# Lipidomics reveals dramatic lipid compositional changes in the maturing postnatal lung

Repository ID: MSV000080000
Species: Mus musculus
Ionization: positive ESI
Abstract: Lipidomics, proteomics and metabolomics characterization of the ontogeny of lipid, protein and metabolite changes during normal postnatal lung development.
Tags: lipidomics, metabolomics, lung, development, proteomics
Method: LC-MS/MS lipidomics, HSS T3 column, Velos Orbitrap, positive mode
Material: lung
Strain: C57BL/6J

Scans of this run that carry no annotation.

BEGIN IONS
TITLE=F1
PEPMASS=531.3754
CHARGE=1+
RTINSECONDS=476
151.166 11
273.167 11
279.923 11
295.179 9
325.367 22
335.748 11
342.202 13
361.422 11
364.281 23
374.016 9
387.173 17
388.785 14
395.340 16
408.166 10
415.821 20
426.263 25
444.070 25
449.117 21
454.538 11
470.152 9
471.300 51
472.168 15
473.370 28
474.082 16
487.027 100
487.956 22
495.446 32
496.290 11
497.180 12
500.216 13
504.985 34
505.935 11
512.394 18
513.092 100
514.312 39
515.178 12
END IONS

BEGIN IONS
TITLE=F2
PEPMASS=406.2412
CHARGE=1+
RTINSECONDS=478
109.015 14
113.128 8
123.067 17
167.145 7
171.169 11
209.003 11
213.146 11
219.217 10
229.264 13
242.100 12
257.181 12
264.141 25
276.184 41
287.157 8
301.121 30
309.099 8
314.187 9
320.973 21
325.056 24
327.267 11
329.386 7
332.237 9
343.020 100
346.173 53
347.082 36
348.194 14
349.009 8
361.152 58
362.090 13
362.884 75
364.234 32
370.266 11
379.285 14
381.088 10
388.323 53
389.282 67
END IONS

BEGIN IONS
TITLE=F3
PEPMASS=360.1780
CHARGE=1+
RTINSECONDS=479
129.102 41
149.059 100
164.964 24
191.820 22
208.891 29
END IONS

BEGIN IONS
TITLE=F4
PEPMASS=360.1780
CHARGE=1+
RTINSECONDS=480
148.977 12
300.203 6
315.053 100
315.760 12
342.041 18
343.121 14
END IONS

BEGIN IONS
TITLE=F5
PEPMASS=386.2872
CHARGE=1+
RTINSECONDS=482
85.018 15
95.088 8
109.078 25
110.097 4
123.046 5
144.995 24
165.169 28
180.110 6
183.087 48
189.146 14
207.142 15
256.149 5
309.143 14
311.189 5
323.125 14
326.206 19
327.122 51
328.112 8
331.082 20
341.174 29
344.016 4
368.229 100
369.124 19
370.052 6
END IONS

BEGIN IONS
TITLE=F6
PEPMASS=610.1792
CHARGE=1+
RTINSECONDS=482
149.044 13
167.054 5
221.082 25
239.093 17
281.049 12
285.007 32
299.059 21
344.974 5
355.067 100
400.981 11
415.033 9
418.992 9
END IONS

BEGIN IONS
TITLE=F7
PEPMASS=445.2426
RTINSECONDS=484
271.168 10
401.133 4
409.254 5
427.214 16
428.421 8
429.077 100
END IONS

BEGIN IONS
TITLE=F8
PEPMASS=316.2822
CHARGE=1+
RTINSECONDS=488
97.063 8
106.886 8
109.100 9
180.144 8
187.110 23
188.113 32
189.117 29
231.955 8
236.207 10
253.197 15
254.217 10
271.204 100
276.968 36
299.199 28
END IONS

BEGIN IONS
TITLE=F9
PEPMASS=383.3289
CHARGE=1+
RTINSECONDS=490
81.079 5
95.115 4
103.137 19
104.102 8
125.154 5
135.138 4
145.113 5
149.089 8
157.115 8
161.107 6
163.126 43
175.119 21
179.084 6
187.187 4
191.174 5
201.157 6
213.219 9
229.200 4
233.219 4
247.159 37
261.316 10
271.058 5
285.310 11
323.058 14
323.902 5
325.164 18
326.185 4
327.382 4
338.263 10
338.949 21
339.983 11
341.057 11
347.297 4
355.383 4
365.307 100
366.279 9
END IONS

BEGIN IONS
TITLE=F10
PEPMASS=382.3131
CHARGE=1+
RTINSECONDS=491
103.034 100
175.047 31
177.105 4
239.234 5
247.230 11
252.194 6
284.264 15
294.103 8
301.301 7
323.031 12
325.221 7
327.093 5
337.168 44
338.977 17
339.988 4
347.384 5
354.250 4
356.964 8
364.197 36
365.270 34
END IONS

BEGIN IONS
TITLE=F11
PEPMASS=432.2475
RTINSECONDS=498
98.984 20
208.951 5
210.948 4
331.128 100
387.190 98
END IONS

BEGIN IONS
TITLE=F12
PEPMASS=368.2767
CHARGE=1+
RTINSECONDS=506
85.015 55
103.059 6
113.097 5
119.005 5
123.044 23
133.066 10
139.103 4
147.019 21
156.947 18
165.062 13
181.030 4
189.136 100
190.121 13
207.158 51
213.052 7
227.086 9
256.163 4
263.227 6
269.188 6
294.104 5
295.274 7
307.988 10
309.161 62
310.204 5
310.992 5
322.997 20
324.051 5
325.027 12
326.130 14
327.221 8
328.823 5
333.334 11
341.121 8
342.734 5
350.239 39
351.121 57
END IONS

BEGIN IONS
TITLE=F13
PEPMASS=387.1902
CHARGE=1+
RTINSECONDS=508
163.074 5
175.014 11
231.076 4
232.080 5
276.070 7
331.128 28
332.131 100
END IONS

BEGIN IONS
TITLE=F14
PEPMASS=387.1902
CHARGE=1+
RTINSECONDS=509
163.013 11
325.162 11
331.204 26
332.065 100
343.156 47
370.123 14
371.065 11
END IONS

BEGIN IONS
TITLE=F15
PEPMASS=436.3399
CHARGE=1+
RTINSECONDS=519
373.249 6
390.383 5
391.244 100
392.130 5
392.876 4
418.261 21
419.213 8
END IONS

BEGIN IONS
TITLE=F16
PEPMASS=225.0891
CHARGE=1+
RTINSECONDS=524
165.162 10
168.091 10
179.170 14
182.100 11
183.040 13
189.133 7
191.171 9
197.168 10
207.107 100
208.123 7
END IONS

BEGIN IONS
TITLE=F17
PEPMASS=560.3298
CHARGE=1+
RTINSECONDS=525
156.046 18
174.019 47
184.054 7
479.144 6
497.474 6
515.390 5
516.212 6
517.041 13
528.782 4
542.351 100
543.349 14
END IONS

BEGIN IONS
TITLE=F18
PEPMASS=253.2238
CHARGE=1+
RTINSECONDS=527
138.089 17
139.104 4
178.116 14
179.092 4
193.058 9
194.245 5
195.092 5
196.110 60
207.177 7
211.051 21
217.199 11
235.164 100
236.185 31
END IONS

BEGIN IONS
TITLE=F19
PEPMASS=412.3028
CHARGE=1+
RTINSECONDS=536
85.000 7
109.032 7
121.093 10
124.987 8
135.130 16
143.114 5
144.136 6
144.972 9
191.078 30
196.161 7
205.225 8
209.194 21
210.175 6
215.070 22
218.033 6
223.116 8
233.074 9
237.185 6
257.120 5
265.148 5
296.108 7
301.163 7
334.980 17
337.229 9
349.234 16
353.125 100
354.344 15
367.247 15
368.949 14
371.170 16
380.382 13
383.090 8
386.975 5
392.952 5
394.128 51
395.378 59
END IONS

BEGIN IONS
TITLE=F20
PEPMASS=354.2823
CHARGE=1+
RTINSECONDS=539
103.048 100
174.987 76
336.362 11
337.172 41
END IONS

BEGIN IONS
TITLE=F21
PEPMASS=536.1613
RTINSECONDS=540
149.044 41
167.054 13
184.072 93
221.083 8
223.062 9
239.093 6
281.049 53
299.059 100
341.015 6
344.974 14
359.025 17
415.034 52
503.104 7
END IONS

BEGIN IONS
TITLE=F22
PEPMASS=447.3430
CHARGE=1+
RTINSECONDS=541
259.011 5
273.219 17
335.042 12
346.165 16
374.196 6
389.219 50
391.104 100
END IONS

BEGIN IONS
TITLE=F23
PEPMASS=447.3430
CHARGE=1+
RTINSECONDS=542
141.081 9
273.142 15
289.038 14
307.072 4
389.206 72
390.205 5
391.084 100
392.066 8
429.197 5
430.913 9
END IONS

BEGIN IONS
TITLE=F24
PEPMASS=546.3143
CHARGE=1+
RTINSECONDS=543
142.049 28
160.088 47
361.202 21
387.176 4
465.319 6
483.202 5
486.221 13
487.172 4
501.183 7
502.129 14
502.966 14
504.027 5
510.254 4
521.911 4
528.233 100
529.150 14
537.455 6
END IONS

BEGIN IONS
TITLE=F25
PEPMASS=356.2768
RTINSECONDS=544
84.995 10
103.100 17
105.098 4
139.021 4
175.210 4
179.215 5
181.144 5
195.092 14
217.991 5
253.266 5
256.234 5
267.943 5
280.688 6
296.192 9
297.093 100
298.196 19
300.136 8
311.181 23
311.959 5
312.875 9
314.117 8
315.087 8
321.172 11
328.193 5
333.753 7
338.318 50
339.234 23
END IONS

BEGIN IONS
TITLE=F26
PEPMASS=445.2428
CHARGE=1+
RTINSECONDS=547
101.023 19
101.027 18
110.066 23
149.045 37
150.049 25
176.916 22
176.935 25
205.006 24
253.192 44
271.203 92
341.014 40
359.025 100
362.720 23
385.958 22
388.221 20
396.874 25
433.244 28
END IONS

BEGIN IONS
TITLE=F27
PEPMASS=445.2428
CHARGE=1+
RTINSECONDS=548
271.120 18
385.079 6
399.350 4
400.735 9
427.273 18
429.022 100
END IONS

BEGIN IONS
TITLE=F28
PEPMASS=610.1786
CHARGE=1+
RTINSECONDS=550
149.044 16
167.054 6
221.082 26
239.093 17
281.048 13
285.007 35
299.060 23
344.974 6
355.067 100
400.982 10
415.034 9
418.992 9
END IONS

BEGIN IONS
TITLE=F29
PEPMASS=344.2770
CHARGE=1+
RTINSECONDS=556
85.022 20
183.179 10
285.149 100
286.144 11
299.236 5
327.163 6
END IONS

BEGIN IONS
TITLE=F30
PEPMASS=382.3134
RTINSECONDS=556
103.075 100
123.154 4
124.998 5
147.017 5
229.873 4
238.101 4
240.985 23
258.995 42
284.291 10
342.761 4
350.188 5
355.067 4
356.823 4
382.318 50
END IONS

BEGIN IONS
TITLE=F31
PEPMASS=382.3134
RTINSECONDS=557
103.094 100
175.074 56
203.095 5
217.057 4
227.120 4
247.218 9
284.245 13
319.144 7
322.103 5
323.241 14
337.158 25
338.051 14
338.955 8
340.761 6
364.329 42
365.237 21
END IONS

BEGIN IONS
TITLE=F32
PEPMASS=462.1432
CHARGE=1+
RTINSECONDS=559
351.317 4
399.234 4
402.159 6
403.290 5
406.215 11
417.033 10
418.888 4
439.721 4
444.472 17
445.147 100
446.114 5
END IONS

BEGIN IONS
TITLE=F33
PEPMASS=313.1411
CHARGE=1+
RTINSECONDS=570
91.120 31
113.080 5
148.954 15
151.180 7
183.100 10
199.000 4
201.055 12
204.968 100
225.139 6
239.214 23
253.105 41
255.072 6
257.309 18
267.181 25
271.264 15
277.178 8
281.201 9
295.199 87
296.233 4
END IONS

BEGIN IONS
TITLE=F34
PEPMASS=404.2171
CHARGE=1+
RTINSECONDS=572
95.051 8
111.116 8
137.056 5
157.048 8
181.088 6
184.013 6
191.141 6
210.077 11
229.091 7
241.222 5
247.122 4
263.091 5
285.761 6
316.333 5
323.150 5
325.194 10
341.201 48
341.838 4
344.316 14
345.130 8
347.077 6
349.387 8
359.188 22
360.220 12
360.999 22
362.194 8
363.224 10
368.326 7
369.295 7
374.014 4
382.234 12
386.323 55
387.299 100
388.212 6
396.771 8
END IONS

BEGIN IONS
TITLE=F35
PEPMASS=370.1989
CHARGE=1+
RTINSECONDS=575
171.083 5
203.077 7
209.209 17
279.112 57
296.166 5
307.175 4
310.133 8
311.184 38
312.119 6
314.143 12
324.227 11
325.105 100
325.965 12
326.953 6
328.043 7
328.970 15
352.157 27
353.297 21
END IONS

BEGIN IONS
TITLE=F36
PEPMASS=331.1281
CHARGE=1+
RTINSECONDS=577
174.978 72
203.061 7
227.078 4
231.100 45
232.057 7
249.252 7
252.942 61
253.801 4
255.019 30
267.735 5
270.151 7
271.152 45
272.184 7
275.046 59
276.068 11
286.175 17
287.173 8
289.904 5
295.370 8
301.095 6
313.260 100
322.716 6
END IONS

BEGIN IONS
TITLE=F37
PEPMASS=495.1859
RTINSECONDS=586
165.174 7
255.120 11
279.206 10
287.347 4
336.206 5
369.232 14
370.266 7
383.344 7
392.956 6
395.263 5
399.137 5
402.366 9
414.180 6
414.906 7
419.119 10
422.476 5
432.223 12
435.202 15
436.088 9
437.348 10
439.198 100
440.252 16
450.197 10
450.966 12
451.799 17
455.985 5
460.176 9
465.045 5
477.199 82
478.522 16
487.491 6
END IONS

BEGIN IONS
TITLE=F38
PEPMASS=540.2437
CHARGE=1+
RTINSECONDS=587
184.107 5
283.260 4
477.373 10
480.228 6
481.243 8
482.118 8
495.246 78
496.027 6
497.021 20
507.106 6
510.360 7
511.837 5
522.347 56
523.267 100
END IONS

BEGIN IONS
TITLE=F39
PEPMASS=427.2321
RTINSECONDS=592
111.072 5
128.995 18
269.174 100
287.180 27
367.099 5
409.179 11
END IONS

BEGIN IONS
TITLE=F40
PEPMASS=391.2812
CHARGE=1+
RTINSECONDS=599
113.081 39
148.955 94
149.936 5
167.107 13
261.065 20
279.095 100
333.217 10
346.705 6
373.290 9
END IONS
